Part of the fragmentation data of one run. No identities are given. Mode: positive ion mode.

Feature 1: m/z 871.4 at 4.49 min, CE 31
826.0: 100
858.1: 26
848.3: 23
859.8: 19
819.7: 19
826.8: 19
847.4: 18
788.5: 17
853.2: 16
627.3: 15
758.3: 14
854.1: 14
860.7: 14
782.0: 12
854.9: 11
803.6: 11
836.6: 10
778.7: 10

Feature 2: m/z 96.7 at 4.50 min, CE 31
69.2: 100
55.1: 90
79.2: 65

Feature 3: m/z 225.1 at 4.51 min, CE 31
133.1: 100
207.1: 58
161.1: 44
174.1: 22
134.2: 10
165.1: 9
208.0: 8
119.1: 8
189.0: 6
162.2: 4

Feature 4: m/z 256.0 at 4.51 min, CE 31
237.1: 100
223.0: 42
238.1: 32
211.1: 31
227.1: 30
239.0: 24
209.1: 17
256.3: 17
225.1: 17
210.1: 15
226.3: 15
213.2: 14
219.2: 13
224.1: 13
241.0: 10
199.0: 8
194.2: 8
195.2: 7

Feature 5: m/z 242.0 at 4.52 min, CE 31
225.1: 100

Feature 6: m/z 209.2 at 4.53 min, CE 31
134.2: 100
135.1: 18
133.2: 10

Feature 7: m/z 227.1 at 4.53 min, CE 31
209.1: 100
195.1: 33
134.1: 29
133.2: 23
208.1: 23
162.2: 15
161.2: 9
175.1: 8
174.1: 5

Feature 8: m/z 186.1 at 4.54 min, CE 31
167.1: 100
110.1: 72
169.0: 59
168.2: 37
139.1: 18
157.2: 16
153.0: 14
141.0: 13
149.2: 13
123.2: 12
154.0: 11
126.1: 11
140.2: 10
143.1: 9
111.1: 8
170.1: 8
158.2: 7
151.1: 5

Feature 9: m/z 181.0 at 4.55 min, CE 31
134.1: 100
133.2: 64
149.0: 23
135.1: 21
163.1: 7

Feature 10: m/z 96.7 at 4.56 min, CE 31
55.2: 100
69.2: 93
79.2: 68

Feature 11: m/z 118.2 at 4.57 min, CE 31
72.1: 100

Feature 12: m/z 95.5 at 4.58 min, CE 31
67.1: 100
79.3: 30
88.0: 15
68.1: 12
77.2: 7

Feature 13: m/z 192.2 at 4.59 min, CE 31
119.1: 100
120.1: 6

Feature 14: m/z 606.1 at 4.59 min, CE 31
588.4: 100
589.4: 72
595.0: 64
539.3: 60
488.5: 48
597.2: 29
339.0: 29
434.3: 29
282.0: 27
573.1: 27
367.9: 26
577.1: 25
405.4: 24
298.3: 24
564.2: 24
493.3: 22
443.2: 21
585.0: 19

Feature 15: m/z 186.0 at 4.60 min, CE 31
167.1: 100
110.1: 72
169.1: 44
168.3: 32
153.1: 18
157.1: 17
139.1: 14
149.2: 10
123.3: 9
143.1: 8
126.1: 8
111.2: 8
154.1: 8
151.1: 7
140.2: 7
125.2: 6
141.1: 6
158.2: 5

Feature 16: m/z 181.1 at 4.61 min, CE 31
134.1: 100
133.2: 65
149.0: 44
135.1: 24
163.0: 10
162.0: 6

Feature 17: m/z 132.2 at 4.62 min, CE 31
86.1: 100

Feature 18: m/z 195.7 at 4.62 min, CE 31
164.0: 100
163.3: 45
151.2: 23
177.1: 21
178.1: 14
167.1: 5
154.2: 5
149.1: 5

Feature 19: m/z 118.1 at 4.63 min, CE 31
72.1: 100

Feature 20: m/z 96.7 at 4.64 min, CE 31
69.1: 100
55.1: 89
79.2: 61
67.2: 10

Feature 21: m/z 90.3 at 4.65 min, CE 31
72.0: 100
62.0: 37
73.2: 8
61.1: 8

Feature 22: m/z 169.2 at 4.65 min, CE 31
151.1: 100
150.1: 80
136.9: 64
141.1: 28
123.1: 14
109.2: 5
107.1: 5
152.2: 5
124.2: 4

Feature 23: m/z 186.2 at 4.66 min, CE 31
169.0: 100
167.1: 98
110.0: 85
168.2: 44
157.1: 20
139.1: 19
123.1: 18
126.1: 14
154.1: 13
153.1: 13
149.2: 13
151.2: 12
143.0: 12
170.0: 11
140.2: 11
111.2: 9
141.0: 9
158.1: 9

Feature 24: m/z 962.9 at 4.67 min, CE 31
943.5: 100
944.5: 86
952.2: 84
945.7: 83
935.4: 51
821.6: 45
848.1: 43
918.4: 41
933.4: 41
916.4: 35
779.6: 34
746.4: 31
801.8: 31
810.7: 30
880.3: 29
868.1: 29
923.5: 28
603.4: 28

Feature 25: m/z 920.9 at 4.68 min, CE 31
903.4: 100
902.6: 87
901.5: 76
482.6: 38
806.5: 34
876.3: 34
352.5: 30
720.4: 30
579.9: 26
874.7: 25
886.5: 23
713.3: 23
892.0: 22
676.8: 21
893.0: 21
691.6: 21
833.5: 20
845.4: 18

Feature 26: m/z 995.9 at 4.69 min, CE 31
976.6: 100
978.4: 85
977.5: 58
979.5: 29
951.6: 28
967.8: 20
928.7: 16
567.4: 14
962.5: 12
959.1: 12
851.7: 12
865.4: 12
784.8: 11
921.3: 11
793.4: 11
573.3: 11
572.1: 11
922.5: 11

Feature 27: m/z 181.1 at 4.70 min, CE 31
134.1: 100
133.1: 67
149.0: 28
135.1: 25
163.1: 7
162.0: 4

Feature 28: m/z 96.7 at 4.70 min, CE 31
69.1: 100
79.1: 81
55.0: 78
81.0: 5

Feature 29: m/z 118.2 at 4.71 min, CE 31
72.1: 100

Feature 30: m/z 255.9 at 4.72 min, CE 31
239.1: 100

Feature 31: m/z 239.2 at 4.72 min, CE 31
147.1: 100
175.1: 92
133.2: 22
221.1: 19
176.2: 11
148.1: 10
188.1: 5

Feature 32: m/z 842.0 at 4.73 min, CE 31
824.4: 100
812.6: 92
822.3: 83
814.6: 56
823.4: 45
727.4: 39
639.8: 36
677.8: 35
781.3: 32
819.6: 31
758.4: 30
492.5: 30
797.2: 29
825.6: 26
776.3: 25
810.6: 24
641.7: 20
709.2: 20

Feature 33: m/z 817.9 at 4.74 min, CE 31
799.7: 100
798.6: 64
772.2: 41
675.4: 38
672.7: 36
784.9: 31
775.5: 31
746.3: 31
687.5: 30
797.0: 28
801.5: 27
554.7: 25
788.6: 24
458.1: 23
752.2: 22
781.7: 22
663.9: 22
699.7: 21

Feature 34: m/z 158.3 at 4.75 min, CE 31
102.1: 100
116.1: 7
103.2: 6
57.2: 4

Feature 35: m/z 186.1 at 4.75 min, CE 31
167.1: 100
110.2: 84
169.1: 62
168.2: 49
139.2: 22
157.1: 18
126.1: 18
153.1: 17
149.1: 16
143.1: 15
140.1: 14
154.1: 12
141.1: 12
111.1: 9
123.2: 9
170.0: 8
125.0: 7
155.1: 7

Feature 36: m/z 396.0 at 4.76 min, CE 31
153.0: 100
264.7: 50
378.2: 21
350.2: 20
377.2: 19
212.0: 18
367.1: 17
273.1: 15
351.1: 12
363.1: 9
379.3: 9
364.0: 9
349.3: 8
261.1: 8
365.6: 6
364.9: 6
387.9: 6
166.1: 5

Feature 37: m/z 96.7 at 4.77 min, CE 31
55.2: 100
79.1: 74
69.1: 61

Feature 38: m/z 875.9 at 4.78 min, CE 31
830.8: 100
841.7: 76
857.0: 47
859.5: 43
828.8: 34
639.3: 32
847.5: 28
856.0: 27
858.5: 27
838.3: 26
328.1: 26
684.6: 22
628.4: 21
848.5: 21
875.7: 18
731.8: 17
853.3: 17
833.6: 17

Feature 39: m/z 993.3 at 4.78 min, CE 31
975.5: 100
950.9: 33
977.6: 28
913.5: 24
939.5: 23
966.2: 20
906.3: 20
980.9: 19
991.7: 18
907.5: 18
724.5: 16
935.1: 15
974.1: 15
869.8: 15
849.5: 14
951.5: 14
948.4: 14
806.1: 13

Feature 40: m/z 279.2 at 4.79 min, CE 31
201.1: 100
202.1: 11
279.1: 8

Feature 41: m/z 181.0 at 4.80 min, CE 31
134.1: 100
133.2: 61
149.0: 20
135.1: 20
163.1: 8
162.0: 5

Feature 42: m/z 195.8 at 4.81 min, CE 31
164.0: 100
163.0: 22
177.1: 18
151.1: 12
178.1: 10
167.0: 6
154.1: 4

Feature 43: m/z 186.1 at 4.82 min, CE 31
167.0: 100
110.1: 95
169.1: 42
168.2: 40
157.1: 15
149.3: 15
139.1: 14
153.0: 12
111.1: 12
154.0: 11
123.1: 9
140.2: 9
126.0: 9
143.1: 7
159.1: 6
170.0: 6
141.0: 6
138.4: 5

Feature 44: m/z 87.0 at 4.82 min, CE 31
69.1: 100
55.1: 5

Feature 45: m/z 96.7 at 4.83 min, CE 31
69.1: 100
55.2: 99
79.2: 81
67.0: 10
97.0: 8

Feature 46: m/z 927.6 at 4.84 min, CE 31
908.5: 100
884.5: 51
909.6: 39
874.2: 37
840.9: 34
811.8: 30
834.5: 30
821.6: 28
602.9: 27
617.4: 26
882.9: 24
431.4: 24
746.9: 23
911.5: 23
905.1: 23
900.3: 22
442.2: 21
436.0: 20

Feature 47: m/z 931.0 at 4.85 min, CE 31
915.8: 100
911.9: 18
874.1: 16
913.6: 15
902.2: 15
901.6: 14
864.0: 13
900.0: 12
744.8: 11
894.5: 8
729.2: 8
909.0: 7
686.6: 7
591.5: 6
564.4: 6
670.5: 6
540.4: 5
866.5: 5

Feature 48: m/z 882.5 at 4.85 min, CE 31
863.7: 100
811.5: 69
837.8: 55
827.2: 45
865.6: 43
816.8: 42
861.3: 42
866.6: 26
768.5: 20
838.7: 20
862.5: 19
753.5: 17
846.4: 16
848.5: 12
742.4: 11
801.5: 11
750.7: 11
835.0: 11

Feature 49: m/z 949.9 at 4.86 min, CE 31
925.0: 100
937.0: 91
915.5: 49
930.3: 45
918.8: 40
836.7: 37
864.2: 33
930.9: 32
934.7: 29
926.0: 26
618.0: 25
933.9: 25
922.6: 23
931.6: 22
893.5: 21
887.8: 21
704.1: 20
928.6: 18

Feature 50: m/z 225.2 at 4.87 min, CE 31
100.1: 100
143.2: 7

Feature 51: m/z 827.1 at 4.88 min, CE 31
813.0: 100
811.8: 59
791.0: 47
809.9: 32
763.9: 31
802.6: 30
806.7: 29
707.3: 26
801.7: 26
808.2: 21
810.7: 20
694.5: 17
815.6: 16
672.6: 15
784.4: 14
801.0: 12
715.9: 12
763.0: 9

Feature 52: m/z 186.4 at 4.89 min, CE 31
169.0: 100
71.1: 95
57.1: 82
85.1: 72
167.1: 34
168.3: 32
110.1: 27
123.1: 20
150.8: 15
154.0: 11
155.1: 10
170.0: 10
153.1: 10
99.0: 9
140.1: 7
149.2: 6
158.2: 6
113.0: 5

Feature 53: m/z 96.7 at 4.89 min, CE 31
69.2: 100
55.1: 93
79.1: 87
68.5: 20

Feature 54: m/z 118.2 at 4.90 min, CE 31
72.1: 100

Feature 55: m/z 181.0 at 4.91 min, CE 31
134.1: 100
133.1: 56
135.1: 19
148.9: 12
163.1: 6
162.0: 4

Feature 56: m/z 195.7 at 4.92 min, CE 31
163.1: 100
164.1: 99
177.1: 61
151.1: 49
178.1: 37
154.1: 21
167.1: 17
149.2: 15
179.1: 11
137.1: 11
133.2: 9
135.1: 7
150.1: 7
153.0: 7
139.2: 6
168.2: 6
89.1: 6
134.3: 6

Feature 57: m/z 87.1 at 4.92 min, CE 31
69.1: 100
55.2: 8

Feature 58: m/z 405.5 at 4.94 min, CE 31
387.3: 100
388.3: 55
261.1: 50
373.2: 39
386.3: 37
389.2: 32
260.1: 28
391.0: 23
331.2: 22
374.0: 19
330.2: 17
385.3: 16
362.4: 14
262.1: 13
377.1: 13
375.2: 13
360.2: 11
345.2: 11

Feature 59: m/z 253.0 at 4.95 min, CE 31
161.1: 100
221.1: 70
189.2: 69
239.0: 22
133.1: 20
235.2: 17
147.2: 14
225.1: 5
234.4: 5
202.2: 4

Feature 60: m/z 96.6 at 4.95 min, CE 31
55.1: 100
69.1: 80
79.1: 65
67.1: 5

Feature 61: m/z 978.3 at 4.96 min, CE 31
959.6: 100
956.4: 86
755.5: 59
960.6: 53
962.3: 52
912.4: 51
958.4: 35
609.4: 34
914.7: 32
932.5: 32
438.3: 31
735.2: 29
644.6: 26
289.2: 26
927.8: 25
583.6: 25
576.3: 24
946.5: 23

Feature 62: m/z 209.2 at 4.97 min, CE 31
194.1: 100
209.1: 63
195.2: 10

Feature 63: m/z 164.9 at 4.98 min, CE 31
133.1: 100
132.0: 12

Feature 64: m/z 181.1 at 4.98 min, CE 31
134.1: 100
133.2: 68
135.1: 23
149.0: 11
163.1: 8
162.1: 7
132.3: 5

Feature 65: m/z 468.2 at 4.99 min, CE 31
449.3: 100
450.4: 43
451.6: 31
435.3: 30
393.3: 25
468.5: 24
395.2: 21
458.7: 20
436.4: 19
438.5: 19
323.1: 18
321.2: 18
392.0: 16
407.5: 16
394.3: 15
411.3: 15
421.4: 14
453.1: 14

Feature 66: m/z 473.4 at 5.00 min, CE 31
454.6: 100
455.4: 68
456.4: 60
427.3: 48
416.2: 48
441.2: 40
443.9: 39
387.3: 39
428.3: 39
440.3: 38
395.2: 32
451.1: 27
388.2: 27
329.4: 26
311.4: 25
473.6: 24
453.2: 22
442.3: 21

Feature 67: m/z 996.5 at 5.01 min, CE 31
979.4: 100
972.4: 96
977.5: 35
759.1: 34
635.0: 31
545.2: 28
963.4: 26
813.8: 21
955.6: 21
978.4: 21
829.4: 19
802.8: 18
871.1: 18
891.7: 16
867.3: 15
927.6: 14
365.1: 13
818.8: 12

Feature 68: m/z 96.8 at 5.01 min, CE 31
68.9: 100
79.1: 65
55.2: 56
97.1: 35
67.3: 11
81.0: 7

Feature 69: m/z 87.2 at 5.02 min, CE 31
69.1: 100
55.1: 49
57.1: 7

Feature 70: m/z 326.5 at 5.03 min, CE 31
326.4: 100
186.3: 35
250.2: 7
187.3: 4
251.1: 2
309.1: 2
233.3: 2
308.3: 2

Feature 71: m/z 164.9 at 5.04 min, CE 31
133.0: 100
132.1: 10

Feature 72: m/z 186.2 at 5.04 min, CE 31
167.1: 100
110.1: 70
130.1: 40
153.1: 37
169.1: 35
168.2: 33
145.2: 16
139.1: 16
116.2: 16
157.2: 15
131.0: 13
149.1: 13
154.0: 12
143.2: 12
140.2: 11
123.1: 11
126.1: 10
159.2: 10

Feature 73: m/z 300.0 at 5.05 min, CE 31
283.1: 100
282.4: 72
281.1: 57
267.0: 41
300.4: 34
268.0: 14
271.2: 13
269.2: 12
253.1: 12
207.3: 12
199.1: 11
254.1: 10
255.2: 9
272.2: 9
284.8: 9
243.0: 9
273.2: 7
257.2: 6

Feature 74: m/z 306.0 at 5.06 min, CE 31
289.1: 100
287.1: 57
271.1: 57
275.0: 31
288.1: 28
273.0: 27
260.9: 20
259.1: 19
278.7: 18
277.1: 17
306.4: 15
216.9: 13
249.2: 11
269.2: 11
233.2: 10
273.9: 10
245.1: 10
235.1: 10

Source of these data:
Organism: Rattus norvegicus
Acquired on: Thermo Q Exactive Orbitrap
Sample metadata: material: brain tissue; method: positive mode, reversed phase C18-PFP; chromatography: Reversed phase; ACE Excel 2 C18-PFP (100 x 2.1mm, 2um)
Title: Cocaine administration and withdrawal
